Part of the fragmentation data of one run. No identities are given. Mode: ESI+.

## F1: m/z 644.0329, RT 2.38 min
strong (>30%): 349.409 350.909 355.062 355.822 486.955 514.967 547.806 573.896 600.882 602.032 604.012 617.970 621.289 622.020 637.765 637.975 640.980

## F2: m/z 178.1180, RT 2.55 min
strong (>30%): 91.054 119.051 129.953 136.925 159.973

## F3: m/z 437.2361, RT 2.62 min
strong (>30%): 437.240
medium (5-30%): 131.931 133.972 161.099 177.130 177.166 179.024 220.936 228.111 375.913 395.202 410.970 411.844 413.839 420.997
weak (<5%): 218.933 292.970 342.949

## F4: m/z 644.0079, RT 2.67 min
strong (>30%): 644.006
medium (5-30%): 226.044 293.099 344.946 364.866 397.865 478.295 480.543 480.985 482.801 483.054 504.024 515.341 525.871 529.804 539.996 582.010 598.428 601.948 604.017 620.270 637.975

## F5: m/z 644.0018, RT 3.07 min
strong (>30%): 644.010
medium (5-30%): 80.945 125.992 132.925 227.041 271.827 372.979 395.960 417.240 454.944 456.998 513.904 530.134 591.224 598.449 602.718 605.606 619.889 637.984 639.976 641.167 641.515

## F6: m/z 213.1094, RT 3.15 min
strong (>30%): 213.111
medium (5-30%): 84.961 91.057 125.982 132.936 141.091 155.113 170.975 190.910 195.135 210.001

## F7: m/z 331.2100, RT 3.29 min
strong (>30%): 331.207
medium (5-30%): 84.961 145.100 149.061 167.032 201.037 223.969 225.046 249.903 253.982 292.803 302.946 329.202

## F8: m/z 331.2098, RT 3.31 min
strong (>30%): 331.208
medium (5-30%): 115.050 159.002 184.954 211.894 239.203 302.988 305.040 309.187 311.135 311.177 329.199
weak (<5%): 152.021 202.112 231.885 240.930 246.941 285.191 308.907

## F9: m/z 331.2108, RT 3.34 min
strong (>30%): 331.212
medium (5-30%): 124.993 149.069 171.044 228.964 295.048 306.202 329.191
weak (<5%): 168.925 171.026 207.037 227.204 236.884 245.057 266.944 281.878 282.923 328.847

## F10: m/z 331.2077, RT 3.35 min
strong (>30%): 331.211
medium (5-30%): 149.044 150.972 172.966 227.198 245.929 300.063 309.946 314.233 325.058 329.193
weak (<5%): 307.911

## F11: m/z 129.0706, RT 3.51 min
strong (>30%): 129.070
medium (5-30%): 88.948 118.026

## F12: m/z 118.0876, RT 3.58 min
strong (>30%): 118.087
medium (5-30%): 115.053
weak (<5%): 76.931

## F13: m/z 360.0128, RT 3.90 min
strong (>30%): 98.987 148.024 163.118 195.080 198.089 242.285 313.204 317.794 321.811 331.207 340.276

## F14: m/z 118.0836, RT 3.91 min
strong (>30%): 118.086
medium (5-30%): 115.056
weak (<5%): 75.933 76.931

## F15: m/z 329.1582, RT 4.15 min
strong (>30%): 329.157
medium (5-30%): 107.086 111.117 123.117 149.138 167.144 171.003 221.133 247.093 283.149 286.925
weak (<5%): 172.068 183.139 326.381

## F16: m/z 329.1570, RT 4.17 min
strong (>30%): 329.158
medium (5-30%): 127.066 149.130 185.130 189.160 246.931 264.068 270.986 283.160 284.155 287.073 295.364 306.108
weak (<5%): 123.119 214.057 235.055 237.140 284.050 285.129 307.048

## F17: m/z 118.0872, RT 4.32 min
strong (>30%): 118.087
medium (5-30%): 117.520 118.061 118.253

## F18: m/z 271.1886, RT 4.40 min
strong (>30%): 271.188
medium (5-30%): 176.938 189.133 227.071 260.064 264.917

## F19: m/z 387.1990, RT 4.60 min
strong (>30%): 387.199
medium (5-30%): 161.139 169.071 177.163 181.129 192.012 206.130 223.214 233.134 257.078 263.158 279.232 283.262 289.117 292.905 341.114 342.198 344.003 358.175 371.232 385.181 385.220

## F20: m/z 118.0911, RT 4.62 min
strong (>30%): 91.054 116.072

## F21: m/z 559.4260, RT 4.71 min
strong (>30%): 117.090 175.131 541.396 559.419
medium (5-30%): 136.930 181.924 257.185 292.214 349.257 353.942 367.270 389.020 421.225 457.898 475.226 483.352 484.099 499.016 525.283 540.270 541.357 542.339

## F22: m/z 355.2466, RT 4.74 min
strong (>30%): 355.246
medium (5-30%): 86.098 124.080 228.903 299.076 299.995 301.356 323.067 353.200
weak (<5%): 128.061 244.030 287.147 314.242 315.094 327.913 331.927 332.897 333.016 351.165 353.145

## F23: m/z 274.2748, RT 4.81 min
strong (>30%): 274.271
medium (5-30%): 106.087 161.103 256.263

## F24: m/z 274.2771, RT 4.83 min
strong (>30%): 274.273
medium (5-30%): 88.073 95.084 131.932 169.100 187.025 197.096 211.989 222.015 230.884 237.893 256.261 257.136
weak (<5%): 129.071

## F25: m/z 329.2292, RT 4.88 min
strong (>30%): 329.234
medium (5-30%): 98.984 111.117 116.972 149.139 154.984 193.001 203.145 251.996 260.923 267.212 289.054 294.082 295.214 304.897 310.248 324.861 324.944

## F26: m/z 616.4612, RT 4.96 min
strong (>30%): 243.947 245.938 246.920 247.930 287.950 289.944 331.957 373.967 455.989 477.993 540.005 558.018 599.425
medium (5-30%): 204.970 248.012 285.950 309.948 329.958 349.967 351.974 396.947 475.994

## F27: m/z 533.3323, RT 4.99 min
strong (>30%): 533.330
medium (5-30%): 243.235 263.201 296.187 297.141 487.316 531.060
weak (<5%): 139.072 154.945 242.276 314.951 331.142 353.230 406.039 431.078 477.245 488.329 511.037

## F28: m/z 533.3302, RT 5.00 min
strong (>30%): 533.331
medium (5-30%): 120.066 125.036 212.084 250.981 251.036 266.911 272.093 289.103 309.009 317.122 331.218 335.283 339.250 340.982 427.009 437.177 441.105 467.003 486.013 516.835 521.393

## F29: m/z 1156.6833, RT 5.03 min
strong (>30%): 1156.683
medium (5-30%): 184.173 212.167 232.094 299.172 338.203 425.238 443.256 488.273 489.295 534.366 538.319 539.325 556.335 583.364 601.354 602.365 669.415 859.507 945.522 946.521 1138.668

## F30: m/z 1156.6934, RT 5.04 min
strong (>30%): 338.210 1156.678
medium (5-30%): 184.169 212.166 213.166 214.083 256.128 299.169 425.243 443.255 488.277 538.324 602.360 669.425 670.418 714.450 796.430 858.485 945.514 946.525 1138.649 1138.734

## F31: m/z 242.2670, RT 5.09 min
strong (>30%): 85.103 97.065 146.906 233.013

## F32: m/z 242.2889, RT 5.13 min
strong (>30%): 85.103 177.982 187.938 200.916 202.081 216.041

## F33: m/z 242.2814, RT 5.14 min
strong (>30%): 242.285
medium (5-30%): 143.120 146.086 169.923 199.978 213.135 219.878

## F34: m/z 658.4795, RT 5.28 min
strong (>30%): 117.093 175.133 233.172 291.215
medium (5-30%): 99.081 116.996 118.096 159.136 176.137 177.136 178.150 191.019 234.181 249.082 279.034 293.211 349.260 367.269 407.300 581.018 612.950 655.376

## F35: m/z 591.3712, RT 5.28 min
strong (>30%): 591.369
medium (5-30%): 140.089 180.077 193.051 228.982 235.054 299.271 375.246 405.249 450.994 464.086 483.973 525.341 531.040 533.092 545.350 554.072 558.393
weak (<5%): 571.986

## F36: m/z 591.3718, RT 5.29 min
strong (>30%): 591.372
medium (5-30%): 214.114 242.281 266.043 269.077 281.017 348.024 445.169 472.778 487.341 550.998
weak (<5%): 313.192 385.252

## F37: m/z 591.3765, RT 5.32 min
strong (>30%): 591.373
medium (5-30%): 121.025 140.078 169.066 213.106 255.068 338.748 475.907 546.360 546.395 550.035
weak (<5%): 129.032 233.876 242.281 371.233 417.123 421.843 484.955 545.387 549.739 555.129 588.418

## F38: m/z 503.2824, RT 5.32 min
strong (>30%): 503.287
medium (5-30%): 82.951 191.051 215.048 288.245 399.243 444.273 461.022 485.284 501.290 501.360
weak (<5%): 457.276 458.274

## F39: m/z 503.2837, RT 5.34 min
strong (>30%): 503.281
medium (5-30%): 146.086 167.091 191.046 203.191 226.936 248.010 248.894 273.030 304.907 366.232 399.257 411.260 415.229 439.345 442.904 457.293 458.028 477.164 481.031 483.527 489.359

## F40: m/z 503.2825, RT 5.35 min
strong (>30%): 503.284
medium (5-30%): 128.066 165.057 232.063 309.218 399.241 438.006 457.272 478.683 494.833
weak (<5%): 119.087 147.114 227.107 288.915 313.275 353.227 363.042 389.292 423.919 458.458 479.836 500.322

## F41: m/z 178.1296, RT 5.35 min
strong (>30%): 91.053 119.049 137.964

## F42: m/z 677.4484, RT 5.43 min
strong (>30%): 677.443
medium (5-30%): 203.144 247.054 285.132 325.931 350.174 411.937 466.172 664.914
weak (<5%): 113.960 233.176 235.084 349.228 369.273 409.186 411.148 589.132 590.985 598.065 622.724 674.478 675.193

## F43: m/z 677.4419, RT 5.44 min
strong (>30%): 677.445
medium (5-30%): 126.047 134.091 154.930 232.915 259.967 291.052 293.789 317.068 333.929 335.171 423.374 428.144 580.974 633.000 674.496
weak (<5%): 269.048 377.024 384.888 502.816 621.254 642.351

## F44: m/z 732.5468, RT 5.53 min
strong (>30%): 117.092 126.051 175.134 228.041 233.175 715.508 732.555
medium (5-30%): 159.143 178.077 183.094 292.220 314.897 317.973 333.150 579.224 632.357 647.992 652.395 690.093 704.967 729.543 730.038

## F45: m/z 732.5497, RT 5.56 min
strong (>30%): 117.091 233.170 715.512 715.544 732.553
medium (5-30%): 115.074 229.128 233.142 251.141 254.122 285.196 347.092 397.230 410.287 419.233 465.334 487.334 670.210 695.961 716.528 720.997 730.376

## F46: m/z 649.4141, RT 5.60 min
strong (>30%): 649.416
medium (5-30%): 123.079 132.078 155.007 155.064 211.031 270.179 309.008 315.686 327.004 557.255 563.161 603.395 603.747 605.307 623.575 632.306 647.186
weak (<5%): 229.040 538.938 620.188 646.090

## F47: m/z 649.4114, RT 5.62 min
strong (>30%): 649.416
medium (5-30%): 146.057 155.008 168.080 173.017 211.039 234.976 267.996 296.857 327.024 348.146 371.162 381.221 393.058 450.015 479.247 545.364 546.370 603.401
weak (<5%): 606.891

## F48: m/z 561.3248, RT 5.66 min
strong (>30%): 561.325
medium (5-30%): 86.097 280.100 481.073 515.316 518.019
weak (<5%): 198.074 199.114 214.012 233.087 276.829 280.975 283.221 311.155 429.288 450.050 469.309 475.294 517.344 541.391 547.315 558.345

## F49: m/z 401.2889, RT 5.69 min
strong (>30%): 401.287
medium (5-30%): 90.950 199.077 287.953 296.277 345.937 352.906 358.234 364.229 366.993 377.003 377.998 389.928 395.971 399.231 399.271
weak (<5%): 74.932 183.093 299.164 385.300

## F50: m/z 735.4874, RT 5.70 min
strong (>30%): 735.482
medium (5-30%): 180.102 196.996 250.816 255.003 313.263 460.963 521.635 525.917 626.487 651.980 692.007 692.980 731.116

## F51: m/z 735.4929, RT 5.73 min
strong (>30%): 735.484
medium (5-30%): 153.089 210.858 222.147 240.813 247.049 259.155 271.124 346.976 351.181 405.255 408.790 409.213 411.277 437.207 494.308 550.363 559.137 694.924 731.529 732.572 733.534

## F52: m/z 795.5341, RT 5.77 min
strong (>30%): 81.071 141.097 165.127 213.115 303.029 325.204 381.966 440.161 446.931 455.951 466.363 466.938 471.037 526.245 632.246 662.124 666.673 691.920 730.078 737.573 739.958 775.581

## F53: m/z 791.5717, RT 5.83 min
strong (>30%): 101.096 117.096 132.073 189.069 213.093 252.969 352.010 383.252 385.185 407.263 455.242 479.161 495.236 541.038 573.368 579.342 613.020 664.966 667.353 728.921 773.487 773.594

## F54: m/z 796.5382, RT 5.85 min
strong (>30%): 796.550
medium (5-30%): 157.125 182.035 390.259 424.904 481.371 758.450 779.515 795.000
weak (<5%): 79.052 298.036 367.179 448.312 451.005 503.809 552.173 633.085 735.965 739.008 757.033 792.592 793.388

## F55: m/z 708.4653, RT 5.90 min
strong (>30%): 333.080 409.898 527.207 611.084 622.018 631.539 649.353 671.232 706.472 708.459
medium (5-30%): 210.087 225.980 453.168 534.511 535.526 539.203 603.378 649.674 700.916

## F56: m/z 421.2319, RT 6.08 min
strong (>30%): 421.235
medium (5-30%): 142.944 146.981 192.108 203.041 304.978 321.148 418.952
weak (<5%): 355.040

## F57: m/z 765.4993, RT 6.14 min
strong (>30%): 765.502
medium (5-30%): 81.035 143.121 145.097 179.018 181.093 225.203 324.313 326.932 331.230 332.001 337.161 355.074 367.214 392.992 414.311 510.778 605.948 673.890 712.485 723.047 762.497

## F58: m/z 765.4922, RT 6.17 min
strong (>30%): 765.501
medium (5-30%): 87.045 125.068 133.087 165.082 194.109 213.112 214.029 227.200 243.094 398.740 441.213 482.077 593.678 602.022 669.855 725.936 729.010 749.042 751.442 761.557 763.858

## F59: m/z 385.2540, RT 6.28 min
strong (>30%): 385.258
medium (5-30%): 89.060 171.013 185.132 267.003 288.144 306.970 320.984 352.288 355.656 368.266 383.185 383.270

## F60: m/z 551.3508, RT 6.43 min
strong (>30%): 551.358
medium (5-30%): 99.082 184.035 184.071 232.861 287.148 296.868 299.067 371.229 374.023 381.908 401.041 401.282 423.183 493.338 511.919 548.419
weak (<5%): 395.385

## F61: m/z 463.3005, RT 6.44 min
strong (>30%): 463.302
medium (5-30%): 97.074 142.058 195.125 292.299 317.184 345.226 415.299
weak (<5%): 226.924 274.996 425.005

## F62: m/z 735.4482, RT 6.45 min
strong (>30%): 735.445
medium (5-30%): 81.074 97.102 181.122 184.072 211.113 315.281 337.176 429.185 472.353 564.510 565.499 609.959 689.443 692.446 711.878 733.532
weak (<5%): 132.078 563.522 632.407 685.066 731.557

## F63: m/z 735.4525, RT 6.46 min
strong (>30%): 689.460 735.459
medium (5-30%): 100.118 163.112 196.107 246.138 309.098 413.125 479.324 490.793 494.149 518.319 535.296 563.502 564.505 589.045 602.395 643.460 645.887 680.371 690.433 691.484

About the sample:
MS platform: maXis
Study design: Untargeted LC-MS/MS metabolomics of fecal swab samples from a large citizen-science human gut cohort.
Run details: run type: blank
Project: AmericanGut3K dataset
MassIVE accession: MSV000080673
